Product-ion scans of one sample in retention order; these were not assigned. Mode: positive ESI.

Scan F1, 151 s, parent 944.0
m/z 584.7 | 24.2%; 739.7 | 15.8%; 749.1 | 48.4%; 767.7 | 25.3%; 944.0 | 100.0%; 944.1 | 33.7%.

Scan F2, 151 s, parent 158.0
m/z 98.0 | 55.9%; 106.9 | 31.8%; 107.0 | 100.0%; 116.0 | 34.7%; 117.0 | 35.9%; 125.0 | 81.2%; 134.0 | 67.0%; 135.0 | 31.8%; 136.0 | 36.5%; 143.0 | 34.7%.

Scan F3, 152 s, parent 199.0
m/z 53.0 | 25.9%; 80.9 | 24.9%; 96.8 | 34.9%; 135.9 | 28.6%; 157.0 | 100.0%; 158.0 | 30.2%; 159.0 | 28.1%; 160.9 | 29.1%; 175.0 | 43.4%; 177.0 | 47.1%.

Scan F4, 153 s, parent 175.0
m/z 73.0 | 30.4%; 116.0 | 29.8%; 134.0 | 28.3%; 139.0 | 83.3%; 141.0 | 29.3%; 141.6 | 31.4%; 154.8 | 31.9%; 157.0 | 100.0%; 159.0 | 38.2%; 175.0 | 43.5%.

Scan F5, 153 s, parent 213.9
m/z 107.0 | 100.0%; 116.0 | 46.5%; 119.0 | 38.7%; 125.0 | 64.5%; 134.0 | 70.9%; 134.5 | 60.6%; 134.9 | 59.4%; 143.0 | 100.0%; 172.0 | 38.7%; 192.9 | 36.1%.

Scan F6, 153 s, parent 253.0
m/z 61.1 | 18.4%; 188.7 | 21.0%; 198.9 | 62.1%; 210.9 | 20.2%; 212.9 | 18.8%; 216.9 | 50.4%; 235.0 | 100.0%; 236.9 | 31.6%; 253.0 | 20.6%; 253.0 | 26.5%.

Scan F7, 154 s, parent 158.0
m/z 89.5 | 41.6%; 107.0 | 94.6%; 107.5 | 38.5%; 116.0 | 39.8%; 116.9 | 49.4%; 120.9 | 45.2%; 125.0 | 63.2%; 134.0 | 60.8%; 134.9 | 100.0%; 136.5 | 39.8%.

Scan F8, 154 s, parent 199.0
m/z 81.6 | 28.4%; 121.0 | 80.9%; 123.0 | 26.8%; 129.1 | 33.9%; 139.0 | 62.3%; 141.0 | 27.3%; 153.0 | 27.3%; 157.0 | 100.0%; 175.0 | 50.8%; 193.0 | 26.8%.

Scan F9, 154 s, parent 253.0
m/z 52.1 | 17.1%; 180.9 | 26.7%; 184.8 | 18.1%; 192.9 | 20.0%; 198.9 | 91.1%; 201.4 | 19.4%; 216.9 | 100.0%; 234.9 | 56.5%; 252.9 | 35.5%; 253.0 | 17.8%.

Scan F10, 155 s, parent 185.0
m/z 48.0 | 31.4%; 116.0 | 72.9%; 125.0 | 70.0%; 134.0 | 100.0%; 143.0 | 42.8%; 146.5 | 29.5%; 149.0 | 27.6%; 155.5 | 28.6%; 157.0 | 36.2%; 175.0 | 29.1%.

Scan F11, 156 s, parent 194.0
m/z 99.0 | 54.6%; 105.0 | 44.3%; 116.9 | 48.5%; 125.0 | 48.5%; 134.9 | 100.0%; 136.9 | 44.3%; 136.9 | 47.4%; 139.0 | 47.4%; 153.0 | 54.6%; 177.0 | 59.8%.

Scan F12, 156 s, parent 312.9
m/z 79.6 | 42.2%; 103.2 | 43.8%; 120.2 | 36.7%; 221.9 | 39.8%; 259.9 | 43.8%; 269.9 | 39.8%; 276.9 | 89.1%; 283.9 | 35.9%; 294.9 | 100.0%; 295.9 | 58.6%.

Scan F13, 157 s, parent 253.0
m/z 121.0 | 36.7%; 145.6 | 30.5%; 157.0 | 46.2%; 198.9 | 70.9%; 200.9 | 31.4%; 216.9 | 53.3%; 230.9 | 33.8%; 234.9 | 100.0%; 237.0 | 37.6%; 253.0 | 54.8%.

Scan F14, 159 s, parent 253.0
m/z 110.5 | 20.6%; 198.9 | 100.0%; 199.9 | 22.2%; 202.9 | 19.3%; 204.2 | 19.6%; 208.9 | 24.5%; 210.0 | 19.6%; 216.9 | 69.9%; 234.9 | 83.6%; 252.9 | 21.2%.

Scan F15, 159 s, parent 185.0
m/z 47.0 | 26.1%; 89.0 | 27.5%; 111.9 | 32.9%; 116.0 | 33.3%; 124.6 | 26.1%; 124.9 | 26.1%; 125.0 | 69.4%; 132.0 | 24.8%; 134.0 | 100.0%; 177.0 | 35.1%.

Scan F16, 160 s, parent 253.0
m/z 103.9 | 18.1%; 104.7 | 18.8%; 148.9 | 19.1%; 173.9 | 21.1%; 198.9 | 100.0%; 216.9 | 65.8%; 218.9 | 29.9%; 224.4 | 22.8%; 234.9 | 78.5%; 235.9 | 27.2%.

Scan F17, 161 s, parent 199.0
m/z 49.0 | 37.3%; 121.0 | 57.0%; 132.0 | 40.1%; 139.0 | 69.0%; 141.0 | 85.2%; 157.0 | 100.0%; 157.0 | 43.0%; 175.0 | 62.7%; 177.0 | 57.0%; 177.0 | 56.3%.

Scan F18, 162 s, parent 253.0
m/z 129.4 | 19.4%; 134.5 | 16.1%; 153.0 | 16.1%; 180.9 | 19.7%; 194.9 | 19.4%; 198.9 | 67.0%; 216.9 | 21.1%; 230.9 | 18.0%; 234.9 | 100.0%; 236.9 | 23.9%.

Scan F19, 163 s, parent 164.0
m/z 89.0 | 100.0%; 98.0 | 43.9%; 99.0 | 43.3%; 107.0 | 49.4%; 127.9 | 83.5%; 134.9 | 56.1%; 138.9 | 49.4%; 155.0 | 58.5%; 157.0 | 39.6%; 164.0 | 39.6%.

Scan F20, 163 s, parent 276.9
m/z 68.7 | 39.0%; 134.9 | 39.7%; 135.0 | 34.6%; 157.0 | 36.0%; 173.0 | 40.4%; 182.1 | 36.8%; 198.9 | 58.8%; 207.4 | 45.6%; 216.9 | 100.0%; 234.9 | 61.0%.

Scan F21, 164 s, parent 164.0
m/z 98.0 | 100.0%; 107.0 | 45.2%; 107.5 | 36.8%; 116.0 | 42.6%; 125.0 | 64.5%; 127.9 | 82.6%; 134.0 | 49.7%; 134.5 | 39.4%; 136.9 | 41.9%; 143.0 | 50.3%.

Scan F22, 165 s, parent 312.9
m/z 156.0 | 49.2%; 216.9 | 39.4%; 229.9 | 38.6%; 251.9 | 47.7%; 260.9 | 61.4%; 276.9 | 58.3%; 279.0 | 41.7%; 291.4 | 39.4%; 294.9 | 100.0%; 312.9 | 50.0%.

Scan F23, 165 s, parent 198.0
m/z 98.9 | 36.0%; 112.7 | 34.0%; 120.9 | 34.7%; 134.9 | 35.3%; 139.0 | 32.7%; 141.0 | 75.3%; 157.0 | 54.7%; 159.0 | 100.0%; 168.9 | 38.0%; 175.0 | 37.3%.

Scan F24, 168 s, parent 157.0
m/z 98.0 | 47.1%; 107.0 | 54.4%; 109.0 | 33.0%; 116.9 | 32.5%; 125.0 | 42.9%; 134.0 | 100.0%; 134.9 | 50.2%; 135.0 | 54.4%; 143.0 | 39.8%; 153.0 | 35.1%.

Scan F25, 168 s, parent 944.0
m/z 170.5 | 38.8%; 760.7 | 31.1%; 800.7 | 29.1%; 806.7 | 37.9%; 824.9 | 9.7%; 922.0 | 32.0%; 930.6 | 29.1%; 943.9 | 23.3%; 944.0 | 100.0%; 944.1 | 27.2%.

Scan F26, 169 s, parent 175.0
m/z 52.8 | 36.8%; 62.3 | 36.8%; 89.0 | 35.1%; 122.9 | 86.2%; 125.5 | 78.8%; 134.0 | 52.9%; 139.0 | 100.0%; 157.0 | 95.4%; 159.0 | 39.1%; 175.0 | 72.4%.

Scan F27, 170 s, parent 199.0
m/z 92.5 | 33.1%; 116.9 | 31.2%; 133.1 | 36.3%; 137.0 | 33.1%; 138.9 | 52.2%; 141.0 | 91.7%; 157.0 | 72.0%; 159.0 | 73.2%; 175.0 | 100.0%; 176.0 | 50.3%.

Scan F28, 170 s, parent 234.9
m/z 89.0 | 34.5%; 165.9 | 34.5%; 168.9 | 35.2%; 180.9 | 60.0%; 198.9 | 53.1%; 200.9 | 100.0%; 203.9 | 39.3%; 214.4 | 41.4%; 216.9 | 60.7%; 235.0 | 69.7%.

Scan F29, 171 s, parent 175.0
m/z 89.0 | 41.5%; 92.8 | 25.3%; 116.0 | 29.1%; 125.0 | 25.3%; 139.0 | 85.1%; 139.0 | 27.0%; 152.9 | 34.9%; 157.0 | 100.0%; 164.0 | 24.9%; 175.0 | 70.9%.

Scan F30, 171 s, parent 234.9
m/z 82.8 | 45.3%; 125.0 | 39.1%; 184.0 | 44.5%; 185.0 | 43.8%; 198.9 | 60.9%; 200.9 | 54.7%; 204.9 | 41.4%; 214.5 | 41.4%; 216.9 | 93.8%; 234.9 | 100.0%.

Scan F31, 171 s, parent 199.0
m/z 116.9 | 28.7%; 119.8 | 29.2%; 121.0 | 45.8%; 122.9 | 40.4%; 139.0 | 65.4%; 141.0 | 30.9%; 157.0 | 83.0%; 159.0 | 38.3%; 175.0 | 100.0%; 177.0 | 66.5%.

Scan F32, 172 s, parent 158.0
m/z 89.0 | 75.0%; 98.0 | 83.8%; 103.9 | 50.0%; 116.0 | 39.0%; 116.9 | 53.7%; 122.9 | 38.2%; 125.0 | 100.0%; 134.0 | 66.9%; 134.5 | 44.8%; 134.9 | 47.1%.

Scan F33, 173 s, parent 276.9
m/z 134.9 | 76.6%; 135.5 | 44.8%; 182.9 | 48.6%; 201.0 | 57.0%; 201.0 | 43.9%; 211.1 | 54.2%; 212.9 | 58.0%; 216.9 | 100.0%; 230.9 | 86.9%; 234.9 | 43.9%.

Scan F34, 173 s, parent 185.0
m/z 89.0 | 30.3%; 98.0 | 26.4%; 107.0 | 30.8%; 116.0 | 46.3%; 116.5 | 25.9%; 125.0 | 43.3%; 134.0 | 100.0%; 143.0 | 51.8%; 144.0 | 25.9%; 164.0 | 26.4%.

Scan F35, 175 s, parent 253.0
m/z 180.9 | 23.9%; 198.9 | 28.3%; 200.9 | 22.2%; 208.9 | 21.9%; 216.9 | 47.5%; 217.9 | 24.2%; 218.9 | 21.3%; 234.9 | 100.0%; 235.9 | 25.1%; 236.9 | 24.5%.

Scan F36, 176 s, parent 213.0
m/z 70.8 | 39.0%; 108.0 | 41.8%; 125.0 | 67.1%; 126.0 | 39.0%; 134.0 | 100.0%; 134.9 | 37.7%; 136.0 | 39.0%; 162.5 | 50.7%; 173.0 | 43.1%; 174.0 | 38.4%.

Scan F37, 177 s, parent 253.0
m/z 157.5 | 20.5%; 185.9 | 21.9%; 198.9 | 100.0%; 208.9 | 29.1%; 216.9 | 39.2%; 218.9 | 21.6%; 234.9 | 52.1%; 235.9 | 38.5%; 237.0 | 25.2%; 252.9 | 41.4%.

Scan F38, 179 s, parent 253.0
m/z 82.6 | 31.2%; 158.8 | 35.2%; 198.9 | 61.4%; 199.2 | 31.8%; 208.9 | 48.3%; 212.9 | 31.8%; 216.9 | 86.4%; 234.9 | 100.0%; 235.0 | 71.6%; 252.9 | 71.6%.

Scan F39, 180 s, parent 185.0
m/z 89.0 | 56.5%; 96.6 | 27.3%; 105.0 | 42.6%; 116.0 | 30.6%; 116.0 | 27.8%; 124.7 | 31.5%; 128.0 | 32.9%; 134.0 | 31.5%; 134.0 | 100.0%; 146.0 | 30.6%.

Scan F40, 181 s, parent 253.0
m/z 167.9 | 22.0%; 168.4 | 23.5%; 180.9 | 44.3%; 198.9 | 95.1%; 216.9 | 73.9%; 217.9 | 30.3%; 218.9 | 48.9%; 235.0 | 100.0%; 236.9 | 24.6%; 252.9 | 39.0%.

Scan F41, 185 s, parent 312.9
m/z 185.9 | 40.4%; 213.1 | 37.6%; 220.9 | 36.2%; 225.4 | 40.4%; 258.9 | 100.0%; 266.9 | 36.2%; 276.9 | 90.8%; 277.9 | 47.5%; 294.8 | 44.0%; 295.9 | 36.9%.

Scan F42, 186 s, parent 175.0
m/z 45.1 | 29.0%; 50.7 | 29.0%; 62.1 | 26.3%; 107.0 | 32.1%; 117.0 | 25.8%; 120.9 | 24.7%; 139.0 | 73.7%; 157.0 | 100.0%; 158.0 | 26.3%; 175.0 | 79.5%.

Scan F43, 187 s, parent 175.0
m/z 116.0 | 26.4%; 116.9 | 43.4%; 123.0 | 39.0%; 125.0 | 28.0%; 137.9 | 29.1%; 138.9 | 48.9%; 140.0 | 29.7%; 144.0 | 27.5%; 157.0 | 68.7%; 175.0 | 100.0%.

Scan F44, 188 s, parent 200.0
m/z 83.7 | 30.3%; 122.0 | 30.3%; 134.9 | 29.8%; 139.0 | 45.8%; 141.0 | 86.2%; 148.9 | 40.4%; 151.0 | 50.0%; 157.0 | 100.0%; 159.0 | 46.8%; 177.0 | 44.7%.

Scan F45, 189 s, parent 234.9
m/z 85.9 | 39.1%; 165.9 | 31.1%; 173.9 | 38.4%; 180.9 | 31.8%; 183.9 | 30.5%; 198.9 | 38.4%; 208.9 | 76.8%; 216.9 | 61.6%; 218.9 | 35.1%; 234.9 | 100.0%.

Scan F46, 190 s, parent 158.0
m/z 89.0 | 53.4%; 98.0 | 25.5%; 99.0 | 26.0%; 107.5 | 33.6%; 116.0 | 100.0%; 116.5 | 26.4%; 116.9 | 34.6%; 134.0 | 27.9%; 134.9 | 28.9%; 139.0 | 32.7%.

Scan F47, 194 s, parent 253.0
m/z 169.9 | 30.8%; 180.9 | 43.5%; 195.9 | 39.7%; 198.9 | 61.2%; 200.9 | 48.6%; 216.9 | 56.5%; 234.9 | 100.0%; 235.9 | 32.7%; 239.9 | 53.3%; 253.0 | 63.6%.

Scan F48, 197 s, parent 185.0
m/z 89.0 | 32.7%; 99.0 | 29.2%; 107.0 | 31.7%; 116.0 | 60.8%; 118.9 | 45.2%; 125.0 | 72.4%; 134.0 | 100.0%; 134.5 | 30.2%; 143.0 | 46.2%; 164.0 | 30.7%.

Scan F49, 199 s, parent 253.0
m/z 193.9 | 24.2%; 198.9 | 100.0%; 208.9 | 31.8%; 210.8 | 25.1%; 216.9 | 50.2%; 218.0 | 26.0%; 235.0 | 70.8%; 236.9 | 32.7%; 248.9 | 26.5%; 253.0 | 26.5%.

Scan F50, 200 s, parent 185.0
m/z 98.0 | 41.0%; 107.0 | 90.4%; 116.0 | 72.0%; 125.0 | 36.0%; 127.0 | 24.3%; 130.7 | 24.7%; 134.0 | 100.0%; 143.0 | 26.0%; 155.0 | 23.4%; 177.9 | 23.9%.

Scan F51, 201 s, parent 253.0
m/z 117.7 | 20.2%; 139.0 | 24.1%; 193.4 | 19.5%; 198.9 | 52.5%; 200.9 | 29.8%; 216.9 | 58.2%; 217.9 | 25.5%; 234.9 | 100.0%; 235.9 | 23.8%; 236.9 | 26.2%.

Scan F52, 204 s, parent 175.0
m/z 65.5 | 44.9%; 66.0 | 44.1%; 107.1 | 41.5%; 117.0 | 41.5%; 130.6 | 42.4%; 139.0 | 100.0%; 145.3 | 35.6%; 152.9 | 71.2%; 157.0 | 87.3%; 175.0 | 59.3%.

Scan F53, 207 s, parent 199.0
m/z 60.3 | 41.3%; 121.9 | 33.1%; 123.2 | 33.1%; 128.9 | 36.3%; 139.0 | 80.0%; 140.0 | 38.7%; 157.0 | 92.5%; 159.0 | 53.1%; 175.0 | 100.0%; 177.0 | 36.9%.

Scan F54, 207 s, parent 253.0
m/z 126.0 | 23.0%; 140.5 | 20.2%; 140.9 | 19.9%; 180.9 | 27.0%; 198.9 | 68.5%; 200.9 | 30.9%; 208.4 | 20.9%; 216.9 | 89.4%; 235.0 | 100.0%; 236.0 | 46.5%.

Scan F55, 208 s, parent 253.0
m/z 138.0 | 29.5%; 198.9 | 94.1%; 200.9 | 58.2%; 202.9 | 27.3%; 216.9 | 100.0%; 235.0 | 83.2%; 235.0 | 30.0%; 235.9 | 42.3%; 237.0 | 40.5%; 253.0 | 25.5%.

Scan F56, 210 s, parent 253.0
m/z 100.9 | 23.5%; 154.0 | 19.0%; 162.1 | 21.1%; 191.9 | 19.0%; 198.9 | 23.9%; 210.9 | 21.4%; 216.9 | 64.0%; 218.9 | 18.0%; 234.9 | 100.0%; 253.0 | 43.3%.

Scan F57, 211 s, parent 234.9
m/z 133.0 | 45.7%; 168.9 | 44.5%; 175.9 | 36.4%; 180.9 | 54.9%; 182.9 | 49.7%; 184.9 | 35.8%; 191.9 | 41.6%; 200.9 | 45.7%; 216.9 | 100.0%; 235.0 | 80.4%.

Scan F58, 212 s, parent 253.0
m/z 87.9 | 17.2%; 182.9 | 17.2%; 183.9 | 23.6%; 198.9 | 59.5%; 199.9 | 17.9%; 216.9 | 55.1%; 218.9 | 29.4%; 235.0 | 100.0%; 237.0 | 18.9%; 237.0 | 17.6%.

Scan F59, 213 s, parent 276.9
m/z 180.9 | 21.7%; 190.3 | 18.9%; 193.1 | 18.9%; 208.9 | 30.7%; 209.9 | 21.7%; 216.9 | 47.2%; 235.0 | 100.0%; 235.0 | 19.3%; 238.9 | 23.2%; 259.4 | 22.4%.

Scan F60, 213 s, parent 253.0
m/z 104.4 | 38.3%; 157.0 | 33.5%; 187.9 | 38.3%; 198.9 | 100.0%; 200.9 | 51.0%; 216.9 | 95.3%; 218.0 | 41.6%; 231.1 | 36.9%; 234.9 | 85.9%; 253.0 | 88.6%.

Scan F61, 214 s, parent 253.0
m/z 131.0 | 28.8%; 180.9 | 48.8%; 198.9 | 88.3%; 201.9 | 34.6%; 216.9 | 84.4%; 232.9 | 27.3%; 233.9 | 26.8%; 235.0 | 100.0%; 235.9 | 36.6%; 236.9 | 33.2%.

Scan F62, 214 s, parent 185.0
m/z 89.0 | 27.1%; 95.0 | 24.4%; 107.0 | 26.7%; 116.0 | 49.3%; 134.0 | 100.0%; 135.0 | 24.9%; 139.0 | 41.3%; 143.0 | 24.9%; 143.5 | 27.1%; 173.0 | 25.3%.

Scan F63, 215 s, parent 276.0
m/z 83.5 | 29.3%; 158.7 | 24.8%; 165.0 | 25.2%; 184.9 | 28.0%; 198.9 | 63.8%; 199.9 | 33.0%; 208.9 | 38.1%; 216.9 | 44.9%; 235.0 | 100.0%; 248.0 | 25.2%.

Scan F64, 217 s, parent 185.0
m/z 64.0 | 29.0%; 99.5 | 28.5%; 119.9 | 30.1%; 125.0 | 36.5%; 134.0 | 100.0%; 134.5 | 32.8%; 135.0 | 33.9%; 143.0 | 43.0%; 152.0 | 32.8%; 175.0 | 29.0%.

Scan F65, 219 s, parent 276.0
m/z 116.9 | 46.6%; 134.9 | 43.5%; 148.5 | 33.5%; 160.1 | 25.7%; 183.9 | 26.7%; 211.9 | 28.3%; 213.9 | 31.9%; 216.9 | 31.9%; 232.9 | 27.8%; 235.0 | 100.0%.

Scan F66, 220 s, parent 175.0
m/z 49.3 | 39.9%; 98.0 | 35.7%; 116.0 | 37.8%; 120.9 | 37.1%; 138.9 | 100.0%; 139.0 | 39.9%; 157.0 | 45.5%; 158.0 | 37.1%; 159.0 | 39.2%; 175.0 | 81.1%.

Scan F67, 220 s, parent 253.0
m/z 121.0 | 32.2%; 158.9 | 32.8%; 173.9 | 33.3%; 180.9 | 39.6%; 198.9 | 31.1%; 216.9 | 32.8%; 230.9 | 33.3%; 235.0 | 100.0%; 236.9 | 58.7%; 238.9 | 35.6%.

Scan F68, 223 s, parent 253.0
m/z 89.0 | 16.4%; 150.9 | 15.0%; 173.2 | 14.8%; 173.9 | 16.9%; 198.9 | 100.0%; 200.9 | 25.9%; 208.9 | 18.7%; 216.9 | 25.9%; 234.9 | 58.6%; 253.0 | 19.0%.

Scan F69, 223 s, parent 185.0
m/z 89.0 | 33.1%; 107.0 | 44.0%; 112.0 | 34.3%; 116.9 | 33.1%; 128.9 | 34.3%; 133.6 | 36.7%; 134.0 | 100.0%; 143.0 | 59.0%; 164.0 | 36.7%; 182.0 | 36.1%.

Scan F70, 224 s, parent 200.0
m/z 49.2 | 43.2%; 115.1 | 47.0%; 122.9 | 53.8%; 139.0 | 100.0%; 140.5 | 46.2%; 143.6 | 46.2%; 157.0 | 84.9%; 159.0 | 88.6%; 175.0 | 59.9%; 177.0 | 81.1%.

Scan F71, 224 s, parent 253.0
m/z 47.3 | 24.2%; 68.9 | 26.2%; 86.0 | 25.0%; 162.0 | 26.2%; 186.4 | 22.9%; 192.0 | 22.9%; 198.9 | 100.0%; 216.9 | 36.1%; 219.0 | 25.0%; 235.0 | 54.9%.

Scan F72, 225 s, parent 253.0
m/z 86.0 | 23.0%; 128.9 | 20.4%; 165.5 | 21.5%; 178.9 | 19.0%; 180.9 | 20.8%; 198.9 | 100.0%; 216.9 | 44.2%; 233.0 | 18.6%; 234.9 | 51.8%; 248.9 | 19.7%.

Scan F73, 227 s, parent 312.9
m/z 204.9 | 28.2%; 220.9 | 26.0%; 232.9 | 28.7%; 246.9 | 30.4%; 258.9 | 46.4%; 260.9 | 25.4%; 263.4 | 30.9%; 276.9 | 66.8%; 294.9 | 100.0%; 299.9 | 33.2%.

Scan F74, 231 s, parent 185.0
m/z 60.6 | 35.6%; 107.0 | 35.6%; 125.0 | 40.7%; 126.0 | 41.8%; 134.0 | 100.0%; 135.0 | 32.8%; 137.0 | 33.9%; 144.0 | 36.2%; 149.0 | 35.6%; 175.0 | 44.1%.

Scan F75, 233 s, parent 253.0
m/z 113.1 | 27.7%; 124.3 | 26.2%; 172.4 | 29.7%; 198.0 | 31.2%; 198.9 | 100.0%; 207.5 | 27.7%; 216.9 | 45.0%; 220.9 | 31.2%; 234.9 | 94.5%; 236.9 | 48.5%.

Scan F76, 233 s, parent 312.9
m/z 97.1 | 33.9%; 98.1 | 32.2%; 208.4 | 32.2%; 220.9 | 36.8%; 221.9 | 35.1%; 242.9 | 29.9%; 258.9 | 46.0%; 276.9 | 44.8%; 278.9 | 29.3%; 294.9 | 100.0%.

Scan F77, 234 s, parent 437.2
m/z 112.3 | 24.4%; 262.9 | 23.4%; 283.9 | 24.4%; 311.8 | 23.4%; 325.8 | 32.8%; 330.8 | 25.4%; 354.8 | 33.8%; 368.9 | 21.9%; 419.2 | 20.4%; 437.2 | 100.0%.

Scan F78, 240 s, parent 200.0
m/z 116.8 | 40.4%; 121.0 | 59.6%; 122.6 | 37.2%; 139.0 | 85.3%; 141.0 | 78.2%; 144.1 | 39.7%; 157.0 | 68.0%; 159.0 | 100.0%; 174.0 | 32.7%; 182.5 | 32.7%.

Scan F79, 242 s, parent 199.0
m/z 104.0 | 21.6%; 121.9 | 22.9%; 123.0 | 23.7%; 139.0 | 30.2%; 157.0 | 100.0%; 159.0 | 31.8%; 175.0 | 56.7%; 177.0 | 50.6%; 178.0 | 23.7%; 193.0 | 24.1%.

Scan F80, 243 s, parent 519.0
m/z 132.2 | 56.4%; 296.0 | 54.2%; 354.4 | 60.6%; 354.8 | 54.2%; 370.8 | 51.1%; 395.5 | 100.0%; 420.0 | 53.2%; 432.4 | 52.1%; 435.9 | 51.1%; 462.3 | 55.3%.

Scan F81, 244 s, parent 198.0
m/z 99.9 | 23.3%; 120.9 | 21.3%; 122.9 | 30.4%; 139.0 | 64.8%; 139.9 | 22.1%; 141.0 | 54.9%; 157.0 | 43.1%; 159.0 | 30.0%; 175.0 | 100.0%; 177.0 | 26.1%.

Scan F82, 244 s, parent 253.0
m/z 71.8 | 18.7%; 105.8 | 21.0%; 125.7 | 19.1%; 186.4 | 24.4%; 198.9 | 35.9%; 199.9 | 19.8%; 224.9 | 20.6%; 234.9 | 100.0%; 239.9 | 21.0%; 253.0 | 26.3%.

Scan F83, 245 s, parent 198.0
m/z 98.0 | 21.3%; 111.8 | 22.1%; 113.2 | 21.7%; 134.9 | 50.0%; 139.0 | 100.0%; 141.0 | 33.6%; 157.0 | 47.9%; 157.0 | 24.2%; 158.0 | 21.3%; 194.0 | 21.7%.

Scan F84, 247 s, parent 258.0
m/z 77.2 | 42.4%; 82.6 | 48.5%; 125.0 | 59.6%; 158.9 | 72.7%; 199.4 | 54.5%; 217.9 | 44.4%; 217.9 | 44.4%; 236.9 | 100.0%; 240.0 | 47.5%; 255.0 | 44.4%.

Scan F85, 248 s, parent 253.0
m/z 86.6 | 22.6%; 98.0 | 23.1%; 175.0 | 25.0%; 198.9 | 47.1%; 204.4 | 26.0%; 212.5 | 30.8%; 216.9 | 100.0%; 234.6 | 30.8%; 234.9 | 56.7%; 253.0 | 24.0%.

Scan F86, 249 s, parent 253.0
m/z 146.9 | 36.6%; 198.9 | 90.1%; 200.9 | 33.1%; 208.9 | 33.1%; 209.4 | 32.6%; 216.9 | 45.3%; 230.9 | 33.7%; 234.9 | 77.3%; 236.9 | 38.4%; 253.0 | 100.0%.

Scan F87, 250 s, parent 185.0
m/z 89.0 | 20.5%; 91.0 | 24.8%; 98.0 | 25.6%; 107.0 | 35.7%; 116.0 | 26.0%; 116.5 | 24.4%; 125.0 | 36.4%; 134.0 | 100.0%; 143.0 | 20.5%; 172.5 | 21.7%.

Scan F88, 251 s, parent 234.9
m/z 128.3 | 43.0%; 150.9 | 42.2%; 153.0 | 40.6%; 155.9 | 50.0%; 160.9 | 39.8%; 169.2 | 39.8%; 198.9 | 74.2%; 200.9 | 48.4%; 216.9 | 100.0%; 235.0 | 48.4%.

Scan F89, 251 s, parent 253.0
m/z 110.2 | 30.0%; 126.5 | 27.9%; 180.9 | 27.9%; 198.9 | 100.0%; 203.9 | 26.8%; 211.9 | 35.3%; 216.9 | 42.6%; 232.9 | 26.8%; 234.9 | 63.7%; 236.9 | 38.9%.

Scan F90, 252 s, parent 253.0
m/z 163.5 | 24.2%; 175.0 | 28.9%; 191.0 | 21.5%; 198.9 | 50.4%; 216.9 | 35.4%; 234.9 | 100.0%; 237.0 | 48.1%; 239.9 | 22.3%; 249.4 | 21.9%; 253.0 | 31.5%.

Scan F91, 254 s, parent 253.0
m/z 59.0 | 29.9%; 121.8 | 31.0%; 157.8 | 29.3%; 198.9 | 67.2%; 200.9 | 31.6%; 204.9 | 31.0%; 216.9 | 67.2%; 223.9 | 31.6%; 234.9 | 100.0%; 248.4 | 29.3%.

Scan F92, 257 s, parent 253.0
m/z 51.7 | 19.8%; 116.9 | 19.5%; 146.9 | 19.1%; 157.0 | 22.5%; 198.9 | 100.0%; 214.9 | 21.7%; 232.9 | 19.8%; 234.9 | 77.9%; 236.0 | 19.8%; 253.0 | 33.7%.

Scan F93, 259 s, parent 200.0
m/z 109.5 | 31.7%; 123.0 | 29.0%; 141.0 | 29.0%; 143.0 | 50.5%; 153.1 | 28.0%; 158.0 | 46.8%; 159.0 | 85.0%; 169.9 | 29.6%; 175.0 | 34.9%; 177.0 | 100.0%.

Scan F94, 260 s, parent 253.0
m/z 74.2 | 26.1%; 157.0 | 30.3%; 168.9 | 28.9%; 185.9 | 26.5%; 195.9 | 28.0%; 198.9 | 79.2%; 208.9 | 28.9%; 216.9 | 34.1%; 234.9 | 100.0%; 253.0 | 35.5%.

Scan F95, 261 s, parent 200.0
m/z 116.0 | 45.8%; 121.0 | 60.0%; 123.0 | 52.9%; 139.0 | 58.7%; 141.0 | 63.9%; 151.9 | 46.5%; 157.0 | 51.0%; 159.0 | 51.0%; 175.0 | 100.0%; 177.0 | 65.8%.

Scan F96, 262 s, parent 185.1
m/z 89.0 | 49.0%; 98.0 | 65.1%; 107.0 | 50.5%; 116.0 | 37.9%; 116.0 | 48.0%; 116.9 | 41.4%; 134.0 | 100.0%; 134.5 | 58.1%; 134.9 | 58.6%; 152.9 | 51.0%.

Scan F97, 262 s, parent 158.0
m/z 61.3 | 28.6%; 89.5 | 28.6%; 107.0 | 62.8%; 125.0 | 32.0%; 125.0 | 29.7%; 134.0 | 100.0%; 135.0 | 34.3%; 139.0 | 29.7%; 143.0 | 30.9%; 153.0 | 30.3%.

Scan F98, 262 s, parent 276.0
m/z 116.9 | 40.8%; 180.9 | 70.8%; 182.9 | 41.5%; 198.9 | 76.2%; 213.9 | 40.8%; 216.9 | 46.9%; 218.9 | 55.4%; 235.0 | 100.0%; 238.1 | 41.5%; 253.0 | 76.9%.

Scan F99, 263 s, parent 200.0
m/z 121.0 | 28.9%; 121.9 | 21.3%; 139.0 | 19.8%; 139.9 | 22.8%; 140.0 | 25.9%; 141.0 | 44.1%; 157.0 | 100.0%; 157.0 | 19.8%; 159.0 | 58.5%; 175.0 | 76.0%.

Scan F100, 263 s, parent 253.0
m/z 171.0 | 29.1%; 177.9 | 27.9%; 180.9 | 34.1%; 198.9 | 78.8%; 199.9 | 28.5%; 200.9 | 30.7%; 216.9 | 83.3%; 234.9 | 100.0%; 236.9 | 30.7%; 252.9 | 29.6%.

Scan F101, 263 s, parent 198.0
m/z 121.0 | 30.6%; 139.0 | 45.3%; 141.0 | 37.2%; 156.5 | 22.5%; 157.0 | 100.0%; 159.0 | 24.4%; 167.0 | 24.4%; 175.0 | 50.0%; 191.9 | 23.6%; 194.9 | 23.3%.

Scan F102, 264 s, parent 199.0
m/z 134.9 | 43.2%; 138.9 | 27.1%; 139.0 | 56.8%; 140.0 | 29.7%; 157.0 | 99.0%; 157.0 | 29.2%; 159.0 | 32.3%; 169.0 | 27.1%; 175.0 | 100.0%; 177.0 | 27.1%.

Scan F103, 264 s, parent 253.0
m/z 134.9 | 36.7%; 157.0 | 35.4%; 180.8 | 38.0%; 192.9 | 35.4%; 198.9 | 100.0%; 208.9 | 69.0%; 217.9 | 44.3%; 231.9 | 43.0%; 234.9 | 94.9%; 236.9 | 59.5%.

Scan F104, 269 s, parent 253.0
m/z 75.0 | 24.0%; 198.9 | 55.8%; 200.9 | 27.2%; 213.0 | 27.2%; 215.0 | 25.3%; 216.9 | 48.4%; 230.9 | 25.3%; 234.9 | 100.0%; 236.9 | 23.5%; 252.9 | 32.7%.

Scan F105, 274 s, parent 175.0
m/z 74.9 | 30.4%; 77.5 | 27.3%; 105.1 | 31.4%; 107.0 | 33.0%; 134.0 | 58.7%; 139.0 | 43.8%; 142.7 | 32.0%; 157.0 | 56.2%; 163.5 | 27.8%; 175.0 | 100.0%.

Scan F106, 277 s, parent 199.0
m/z 95.9 | 25.3%; 121.0 | 21.8%; 123.4 | 24.1%; 139.0 | 29.2%; 157.0 | 58.3%; 158.0 | 26.9%; 159.0 | 32.7%; 175.0 | 100.0%; 177.0 | 26.5%; 191.9 | 21.4%.

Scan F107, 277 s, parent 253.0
m/z 175.9 | 28.2%; 176.0 | 23.5%; 198.9 | 44.0%; 199.9 | 21.4%; 208.9 | 31.6%; 212.9 | 21.4%; 216.9 | 30.8%; 218.9 | 23.9%; 234.9 | 100.0%; 253.0 | 29.9%.

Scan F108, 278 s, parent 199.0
m/z 116.9 | 36.9%; 133.2 | 27.2%; 139.0 | 27.7%; 139.0 | 59.4%; 140.0 | 30.9%; 141.0 | 95.8%; 157.0 | 61.3%; 175.0 | 100.0%; 176.0 | 42.4%; 177.0 | 64.5%.

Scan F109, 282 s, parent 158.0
m/z 47.9 | 22.9%; 98.0 | 36.7%; 107.0 | 42.5%; 125.0 | 52.6%; 134.0 | 100.0%; 134.5 | 22.0%; 135.0 | 22.4%; 139.9 | 24.5%; 143.0 | 42.0%; 144.0 | 39.6%.

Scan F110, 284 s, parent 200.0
m/z 124.0 | 23.8%; 139.0 | 100.0%; 139.9 | 25.7%; 140.0 | 26.7%; 142.6 | 29.1%; 157.0 | 26.7%; 169.0 | 24.3%; 175.0 | 57.3%; 177.0 | 47.1%; 195.0 | 33.5%.

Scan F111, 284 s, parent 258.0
m/z 126.1 | 29.0%; 155.0 | 29.5%; 162.9 | 25.8%; 191.9 | 33.7%; 198.9 | 100.0%; 216.9 | 23.7%; 233.4 | 27.9%; 234.9 | 61.0%; 235.9 | 26.3%; 252.9 | 46.3%.

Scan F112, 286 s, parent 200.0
m/z 97.1 | 41.1%; 132.0 | 39.7%; 139.0 | 59.6%; 141.0 | 69.5%; 157.0 | 100.0%; 159.0 | 86.8%; 175.0 | 70.2%; 177.0 | 43.7%; 178.0 | 32.4%; 189.0 | 33.8%.

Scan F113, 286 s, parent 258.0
m/z 134.9 | 58.5%; 164.1 | 50.9%; 180.9 | 47.2%; 198.9 | 80.2%; 199.5 | 50.0%; 200.9 | 64.2%; 201.9 | 50.9%; 205.9 | 47.2%; 221.9 | 53.8%; 234.9 | 100.0%.

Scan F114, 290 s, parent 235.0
m/z 151.0 | 51.1%; 168.9 | 62.7%; 170.9 | 56.4%; 176.9 | 51.1%; 180.9 | 46.8%; 183.9 | 72.4%; 191.9 | 48.9%; 198.9 | 45.8%; 216.9 | 100.0%; 234.9 | 71.3%.

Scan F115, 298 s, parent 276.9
m/z 115.0 | 55.9%; 136.9 | 54.8%; 153.0 | 55.9%; 162.9 | 59.1%; 190.4 | 57.0%; 200.9 | 63.4%; 200.9 | 52.7%; 216.9 | 100.0%; 235.0 | 89.3%; 237.0 | 66.7%.

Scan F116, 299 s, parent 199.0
m/z 87.5 | 42.6%; 123.0 | 45.9%; 139.0 | 78.7%; 141.0 | 71.3%; 157.0 | 69.7%; 165.9 | 41.8%; 172.0 | 48.4%; 175.0 | 59.8%; 177.0 | 100.0%; 184.1 | 46.7%.

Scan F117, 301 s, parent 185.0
m/z 89.0 | 64.0%; 98.0 | 58.0%; 116.5 | 59.0%; 118.9 | 51.0%; 125.0 | 100.0%; 134.0 | 56.0%; 139.0 | 97.0%; 140.0 | 48.0%; 143.0 | 75.0%; 145.0 | 60.0%.

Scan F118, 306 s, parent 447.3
m/z 123.1 | 35.3%; 138.2 | 23.7%; 158.8 | 24.2%; 172.9 | 29.0%; 294.9 | 29.5%; 318.5 | 30.5%; 324.9 | 30.5%; 341.3 | 24.2%; 372.9 | 24.7%; 447.3 | 100.0%.

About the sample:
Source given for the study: Actinomyces
Instrument: maXis
Project: ICBG Stuffs Upload
Keywords: proteomics
MassIVE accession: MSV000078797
